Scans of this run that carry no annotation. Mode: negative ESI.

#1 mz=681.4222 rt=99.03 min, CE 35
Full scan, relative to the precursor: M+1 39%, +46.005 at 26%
<pre>
(211.2048) 98
(251.1947) 100
(318.9680) 12
(429.2375) 58
(447.3052) 70
(487.2603) 17
(607.3983) 14
(620.8409) 18
(662.6536) 54
(663.5895) 40
</pre>

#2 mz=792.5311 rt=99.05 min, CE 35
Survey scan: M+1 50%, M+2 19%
<pre>
(531.1985) 3
(537.2123) 8
(555.3925) 3
(733.6925) 2
(742.5840) 7
(743.5763) 100
(747.4934) 35
(773.1511) 4
(774.7421) 11
(775.6932) 5
</pre>

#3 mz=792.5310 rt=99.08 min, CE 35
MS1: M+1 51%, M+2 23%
<pre>
(537.3246) 2
(539.5246) 1
(630.2907) 1
(650.5679) 1
(708.2226) 2
(742.4481) 100
(746.5302) 15
(773.6439) 3
(774.6730) 3
(777.5529) 3
</pre>

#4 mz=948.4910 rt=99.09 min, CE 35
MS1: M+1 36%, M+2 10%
<pre>
(581.9351) 55
(636.3298) 44
(677.7856) 45
(703.6013) 100
(858.5798) 41
(888.4478) 86
(898.5364) 47
(902.2200) 49
(928.3193) 35
(929.8529) 57
</pre>

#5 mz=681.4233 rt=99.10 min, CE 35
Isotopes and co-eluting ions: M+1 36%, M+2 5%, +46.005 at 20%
<pre>
(211.1771) 100
(331.0646) 11
(417.3783) 13
(429.2317) 42
(447.2644) 51
(487.0937) 14
(579.4220) 11
(621.4516) 12
(662.6818) 36
(663.6385) 23
</pre>

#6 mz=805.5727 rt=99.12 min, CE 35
<pre>
(713.7153) 3
(743.6680) 4
(744.7390) 24
(745.5303) 59
(758.7228) 10
(759.5087) 100
(776.8633) 3
(787.5947) 3
(788.3057) 1
</pre>

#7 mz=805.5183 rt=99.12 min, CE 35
<pre>
(475.1965) 3
(713.3327) 2
(742.8067) 4
(743.8800) 23
(744.5452) 98
(745.5189) 83
(758.8708) 35
(759.5828) 100
(786.6247) 3
(787.5197) 5
</pre>

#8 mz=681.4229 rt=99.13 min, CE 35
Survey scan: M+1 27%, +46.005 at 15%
<pre>
(211.2032) 76
(251.3079) 100
(429.1611) 57
(447.1810) 55
(486.9512) 10
(621.4931) 6
(635.5323) 11
(661.5472) 6
(662.8398) 21
(663.7136) 9
</pre>

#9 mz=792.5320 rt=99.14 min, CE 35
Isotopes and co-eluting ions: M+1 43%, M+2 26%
<pre>
(482.1331) 2
(539.0488) 2
(730.7551) 3
(741.9846) 6
(742.6079) 100
(746.3531) 14
(747.2674) 4
(748.6608) 6
(773.7217) 4
(774.6635) 2
</pre>

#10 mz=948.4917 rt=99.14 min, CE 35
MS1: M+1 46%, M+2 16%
<pre>
(494.6019) 55
(591.6544) 81
(617.9020) 67
(675.4119) 48
(703.3733) 100
(781.1000) 76
(882.0684) 76
(888.0516) 59
(902.3675) 71
(929.8265) 61
</pre>

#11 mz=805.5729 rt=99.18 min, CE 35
<pre>
(713.3067) 2
(743.5789) 8
(744.7167) 40
(745.4774) 86
(759.3936) 100
(776.7011) 1
(777.3078) 2
(786.2342) 2
(787.6000) 4
(788.6726) 2
</pre>

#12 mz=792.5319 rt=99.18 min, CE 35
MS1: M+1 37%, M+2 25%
<pre>
(578.1353) 1
(742.4501) 100
(746.2779) 4
(773.7269) 2
(774.6185) 2
</pre>

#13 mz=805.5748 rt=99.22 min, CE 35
<pre>
(742.1666) 1
(743.5610) 4
(744.6415) 29
(745.5032) 100
(759.3817) 33
(786.8912) 1
(787.7093) 1
</pre>

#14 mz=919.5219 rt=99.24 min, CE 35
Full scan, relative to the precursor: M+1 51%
<pre>
(413.3335) 6
(431.4036) 10
(487.4204) 12
(505.3406) 12
(755.4785) 7
(773.4655) 100
(901.5869) 1
</pre>

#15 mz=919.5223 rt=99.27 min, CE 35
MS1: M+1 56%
<pre>
(413.3582) 7
(431.3566) 9
(487.2331) 10
(505.3245) 18
(755.5806) 4
(773.4540) 100
</pre>

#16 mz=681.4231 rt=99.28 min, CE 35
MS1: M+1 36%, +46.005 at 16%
<pre>
(211.1698) 96
(212.2317) 33
(251.2971) 100
(252.3021) 29
(429.3203) 49
(430.2975) 27
(447.2711) 56
(448.3465) 33
(663.7220) 35
(664.6572) 24
</pre>

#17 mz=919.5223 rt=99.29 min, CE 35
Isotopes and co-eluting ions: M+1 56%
<pre>
(413.2947) 6
(431.4698) 5
(432.2817) 3
(487.2496) 4
(488.4398) 3
(505.3663) 11
(506.3518) 12
(756.5479) 5
(773.5677) 28
(774.5045) 100
</pre>

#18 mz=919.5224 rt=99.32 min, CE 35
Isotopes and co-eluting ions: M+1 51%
<pre>
(413.2195) 5
(431.4044) 8
(487.4132) 9
(505.3486) 18
(755.4854) 6
(773.4338) 100
</pre>

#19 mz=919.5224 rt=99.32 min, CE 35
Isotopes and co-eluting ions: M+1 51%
<pre>
(413.3706) 6
(431.3669) 7
(432.4402) 6
(487.3501) 8
(488.4286) 7
(505.3417) 13
(506.3020) 15
(756.6027) 7
(773.4922) 34
(774.5687) 100
</pre>

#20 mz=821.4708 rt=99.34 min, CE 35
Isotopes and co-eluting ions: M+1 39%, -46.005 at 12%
<pre>
(289.2903) 22
(511.6693) 20
(539.3961) 100
(565.5099) 37
(759.5182) 27
(761.4544) 42
(774.7587) 36
(775.4906) 36
(803.0352) 58
(803.8395) 50
</pre>

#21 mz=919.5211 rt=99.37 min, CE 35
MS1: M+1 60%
<pre>
(413.3635) 4
(414.3502) 4
(431.3116) 7
(487.3389) 6
(488.4410) 8
(505.4014) 12
(506.4504) 14
(756.5958) 6
(773.4550) 27
(774.5633) 100
</pre>

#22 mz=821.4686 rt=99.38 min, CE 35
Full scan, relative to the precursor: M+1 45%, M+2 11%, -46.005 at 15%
<pre>
(249.2686) 35
(289.2817) 100
(307.3467) 37
(539.2971) 73
(540.2244) 44
(564.4147) 59
(565.3406) 44
(775.4050) 86
(800.8174) 40
(803.6082) 95
</pre>

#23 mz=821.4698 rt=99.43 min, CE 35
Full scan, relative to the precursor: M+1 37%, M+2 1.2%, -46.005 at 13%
<pre>
(289.2795) 100
(538.8499) 37
(539.5433) 78
(565.4406) 91
(757.5168) 49
(760.5148) 31
(775.1340) 96
(784.6885) 39
(793.7903) 37
(802.3707) 44
</pre>

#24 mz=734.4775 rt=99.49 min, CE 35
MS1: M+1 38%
<pre>
(277.2328) 100
(456.3036) 3
(474.3010) 15
(651.6982) 3
(687.6864) 2
(689.7905) 7
(690.7515) 3
(691.6162) 3
(715.6468) 15
(716.6404) 3
</pre>

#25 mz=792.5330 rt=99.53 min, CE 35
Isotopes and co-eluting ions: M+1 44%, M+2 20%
<pre>
(537.4658) 1
(733.8342) 2
(741.8827) 6
(742.5226) 100
(748.2786) 2
(749.1463) 1
(773.7231) 5
(774.4022) 1
</pre>

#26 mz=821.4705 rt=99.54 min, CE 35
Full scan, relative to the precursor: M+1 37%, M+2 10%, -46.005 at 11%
<pre>
(289.3148) 38
(536.5957) 28
(539.1582) 36
(540.3780) 24
(565.4509) 26
(762.8396) 89
(776.0601) 68
(786.5183) 100
(803.7221) 31
(804.5847) 57
</pre>

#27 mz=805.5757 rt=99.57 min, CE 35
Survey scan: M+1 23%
<pre>
(281.6895) 1
(743.6566) 6
(744.6172) 25
(745.5263) 100
(758.7491) 1
(759.4335) 14
(787.2388) 2
(787.8605) 4
</pre>

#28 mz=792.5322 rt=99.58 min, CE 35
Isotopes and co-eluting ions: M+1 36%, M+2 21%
<pre>
(277.2765) 2
(486.3400) 1
(537.3599) 2
(718.5700) 1
(733.8453) 2
(742.3889) 100
(773.8277) 3
(774.6895) 4
</pre>

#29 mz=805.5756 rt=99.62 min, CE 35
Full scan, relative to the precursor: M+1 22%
<pre>
(743.4788) 5
(744.6290) 22
(745.5391) 100
(746.2728) 1
(759.3958) 15
(761.6635) 2
(786.2015) 2
(787.4938) 1
</pre>

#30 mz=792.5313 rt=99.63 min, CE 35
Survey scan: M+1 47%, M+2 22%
<pre>
(537.3566) 1
(591.5900) 2
(742.4654) 100
(748.8178) 2
(755.4847) 2
(756.5618) 2
(773.9196) 3
</pre>

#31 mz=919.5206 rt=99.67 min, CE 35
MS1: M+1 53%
<pre>
(413.2382) 8
(431.3133) 11
(487.3497) 14
(505.3265) 24
(755.4583) 5
(773.4439) 100
(901.7526) 1
</pre>

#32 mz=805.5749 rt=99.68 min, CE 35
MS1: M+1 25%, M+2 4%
<pre>
(349.3572) 1
(713.5490) 1
(743.3845) 6
(744.6176) 34
(745.4804) 100
(747.4948) 1
(759.4644) 15
(777.8677) 1
(786.3359) 2
(787.7525) 3
</pre>

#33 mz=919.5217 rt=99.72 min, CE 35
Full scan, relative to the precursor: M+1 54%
<pre>
(413.2138) 7
(431.3669) 6
(487.2598) 9
(505.3641) 17
(755.4630) 8
(773.5176) 100
(898.9828) 1
</pre>

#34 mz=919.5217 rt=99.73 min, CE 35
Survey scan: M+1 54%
<pre>
(413.3712) 5
(431.3206) 8
(432.3972) 6
(487.4245) 9
(488.3846) 8
(505.3487) 11
(506.2994) 12
(756.5383) 5
(773.4266) 22
(774.5381) 100
</pre>

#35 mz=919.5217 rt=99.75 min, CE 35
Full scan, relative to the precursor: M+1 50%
<pre>
(413.2967) 6
(431.3642) 10
(487.3980) 13
(505.4500) 19
(755.4950) 8
(772.9764) 8
(773.5817) 100
</pre>

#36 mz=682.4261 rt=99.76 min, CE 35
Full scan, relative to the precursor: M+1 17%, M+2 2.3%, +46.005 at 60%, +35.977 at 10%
<pre>
(251.2503) 100
(252.1666) 68
(417.3837) 31
(418.4651) 21
(429.3387) 39
(430.2472) 25
(447.1846) 70
(448.1697) 44
(663.4760) 57
(664.5923) 24
</pre>

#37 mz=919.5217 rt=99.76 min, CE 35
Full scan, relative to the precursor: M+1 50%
<pre>
(413.3615) 5
(431.3356) 5
(432.3490) 6
(487.2464) 5
(488.3786) 7
(505.4634) 9
(506.4303) 12
(756.4870) 5
(773.5988) 33
(774.5677) 100
</pre>

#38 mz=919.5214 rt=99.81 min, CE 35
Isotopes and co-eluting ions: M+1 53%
<pre>
(413.3672) 9
(414.4552) 6
(431.2430) 5
(432.4255) 3
(488.4693) 8
(505.5096) 14
(506.4343) 6
(756.5829) 4
(773.6588) 21
(774.5524) 100
</pre>

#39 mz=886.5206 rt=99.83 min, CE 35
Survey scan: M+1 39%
<pre>
(392.9592) 44
(535.7314) 29
(556.3755) 100
(657.5861) 44
(772.4311) 32
(782.5517) 39
(790.4137) 36
(842.1131) 66
(866.0043) 37
(872.3820) 54
</pre>

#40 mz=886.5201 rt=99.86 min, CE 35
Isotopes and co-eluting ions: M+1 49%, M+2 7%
<pre>
(387.1463) 19
(561.7579) 17
(578.6055) 26
(662.6807) 17
(674.1464) 30
(797.4802) 12
(802.2568) 100
(842.6612) 18
(865.8680) 18
(868.4293) 40
</pre>

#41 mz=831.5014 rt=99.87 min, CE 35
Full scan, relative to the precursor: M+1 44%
<pre>
(255.3150) 44
(297.0579) 27
(391.4120) 29
(553.3391) 100
(561.3343) 21
(571.5058) 16
(575.2073) 37
(770.6096) 16
(771.5847) 17
(813.8011) 22
</pre>

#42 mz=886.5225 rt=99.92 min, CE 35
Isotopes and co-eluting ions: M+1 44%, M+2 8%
<pre>
(556.2278) 100
(741.8023) 27
(802.3781) 23
(813.5937) 21
(823.6804) 23
(836.4726) 20
(838.4241) 40
(841.5740) 22
(866.9796) 21
(872.1785) 34
</pre>

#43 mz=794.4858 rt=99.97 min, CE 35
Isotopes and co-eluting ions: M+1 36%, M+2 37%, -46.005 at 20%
<pre>
(464.2271) 5
(539.2637) 1
(733.9868) 1
(742.5019) 12
(743.5281) 3
(744.5228) 4
(748.5701) 100
(750.3317) 2
(758.4734) 2
(776.2535) 1
</pre>

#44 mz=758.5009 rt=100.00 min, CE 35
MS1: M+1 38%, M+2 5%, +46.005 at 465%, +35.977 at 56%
<pre>
(712.5435) 100
(713.5443) 1
(714.5588) 7
(730.2836) 1
(740.2261) 1
</pre>

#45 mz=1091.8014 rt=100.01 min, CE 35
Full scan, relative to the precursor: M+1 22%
<pre>
(714.4906) 44
(716.0208) 17
(759.8734) 83
(761.5477) 38
(839.6627) 26
(860.0234) 88
(1045.5801) 100
(1071.9541) 88
(1073.0453) 29
(1073.8188) 19
</pre>

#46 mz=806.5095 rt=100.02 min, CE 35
<pre>
(714.6384) 5
(719.8956) 6
(743.7764) 4
(744.9356) 8
(745.6390) 53
(746.5948) 51
(760.2913) 100
(761.6575) 6
(787.6006) 14
(788.5079) 11
</pre>

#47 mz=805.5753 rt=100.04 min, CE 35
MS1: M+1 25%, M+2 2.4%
<pre>
(673.7540) 1
(713.6046) 2
(742.9045) 3
(743.9471) 10
(745.0044) 31
(745.6396) 100
(758.6334) 2
(759.4737) 27
(787.3036) 4
(787.9855) 2
</pre>

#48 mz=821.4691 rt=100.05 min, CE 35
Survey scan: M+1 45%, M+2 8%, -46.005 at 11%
<pre>
(289.2684) 23
(290.3412) 20
(525.4315) 17
(526.1024) 23
(539.4583) 30
(758.2502) 53
(762.3544) 22
(776.2828) 100
(786.6894) 50
(803.7857) 43
</pre>

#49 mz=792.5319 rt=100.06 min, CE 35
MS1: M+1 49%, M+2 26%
<pre>
(737.8680) 1
(742.4683) 100
(772.4202) 1
(773.8585) 2
(774.8126) 5
</pre>

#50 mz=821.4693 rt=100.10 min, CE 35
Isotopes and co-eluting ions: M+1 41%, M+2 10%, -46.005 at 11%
<pre>
(249.2446) 51
(289.1578) 83
(307.2502) 42
(507.2830) 13
(525.0892) 28
(539.3194) 25
(540.3646) 12
(757.1492) 48
(775.1286) 100
(803.0271) 25
</pre>

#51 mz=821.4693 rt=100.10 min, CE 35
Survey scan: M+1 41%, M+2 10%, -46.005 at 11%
<pre>
(289.2010) 56
(290.2026) 45
(525.0743) 22
(526.1959) 20
(539.3739) 28
(758.0274) 36
(758.7178) 19
(776.2084) 100
(803.8036) 37
(804.5863) 20
</pre>

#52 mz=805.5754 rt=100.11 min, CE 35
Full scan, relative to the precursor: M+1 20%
<pre>
(475.0991) 1
(743.7842) 7
(744.8646) 38
(745.5772) 100
(759.2781) 28
(760.5784) 1
(761.5541) 1
(776.9752) 1
(786.8912) 2
(787.8210) 5
</pre>

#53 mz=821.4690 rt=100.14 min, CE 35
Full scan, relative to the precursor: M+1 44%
<pre>
(249.1815) 21
(289.2346) 82
(307.2303) 17
(484.9446) 10
(507.2022) 16
(525.1331) 23
(539.2616) 14
(757.2504) 33
(775.2120) 100
(803.4135) 9
</pre>

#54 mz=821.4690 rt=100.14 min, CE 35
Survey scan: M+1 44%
<pre>
(249.2090) 24
(289.1543) 56
(290.3285) 36
(526.3006) 25
(539.3172) 33
(565.4077) 23
(758.1606) 43
(775.3129) 30
(776.2675) 100
(804.0413) 34
</pre>

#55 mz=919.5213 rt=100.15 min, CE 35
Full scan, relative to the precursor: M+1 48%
<pre>
(413.3642) 5
(431.3964) 8
(487.4224) 9
(505.3923) 18
(755.4274) 5
(773.4238) 100
</pre>

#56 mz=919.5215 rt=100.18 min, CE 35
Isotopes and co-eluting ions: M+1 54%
<pre>
(413.3317) 6
(431.3076) 8
(487.4234) 13
(505.3838) 22
(755.5675) 5
(773.4869) 100
</pre>

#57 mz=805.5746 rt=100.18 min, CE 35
<pre>
(743.4330) 5
(744.4374) 13
(745.5891) 100
(747.5300) 1
(759.3093) 13
(761.8971) 1
(764.7441) 1
(785.2465) 1
(786.8247) 1
(787.7543) 4
</pre>

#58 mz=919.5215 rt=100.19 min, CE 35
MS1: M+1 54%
<pre>
(431.3556) 5
(432.3860) 6
(487.3771) 7
(488.2831) 6
(505.3582) 11
(506.4427) 16
(756.2441) 5
(773.5825) 36
(774.5798) 100
(901.9870) 3
</pre>

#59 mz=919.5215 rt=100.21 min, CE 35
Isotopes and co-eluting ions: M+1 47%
<pre>
(413.3900) 6
(431.2791) 8
(487.4137) 12
(505.3537) 20
(755.5841) 9
(773.6059) 100
</pre>

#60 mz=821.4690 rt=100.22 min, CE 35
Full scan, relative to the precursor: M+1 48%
<pre>
(249.1412) 32
(289.2471) 50
(290.1927) 32
(759.2568) 56
(776.8139) 100
(777.4666) 83
(778.8805) 52
(786.5609) 32
(804.8505) 72
(805.5931) 67
</pre>

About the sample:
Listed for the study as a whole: Petroselinum crispum, blank sample
Mass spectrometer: LTQ-FT (Thermo Fisher Scientific)
This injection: treatment: greenhouse grown, 34S labeled; tissue: shoot; organism: Petroselinum crispum; cultivar: Paramount
Project: LC-MS analysis of parsley
Accession: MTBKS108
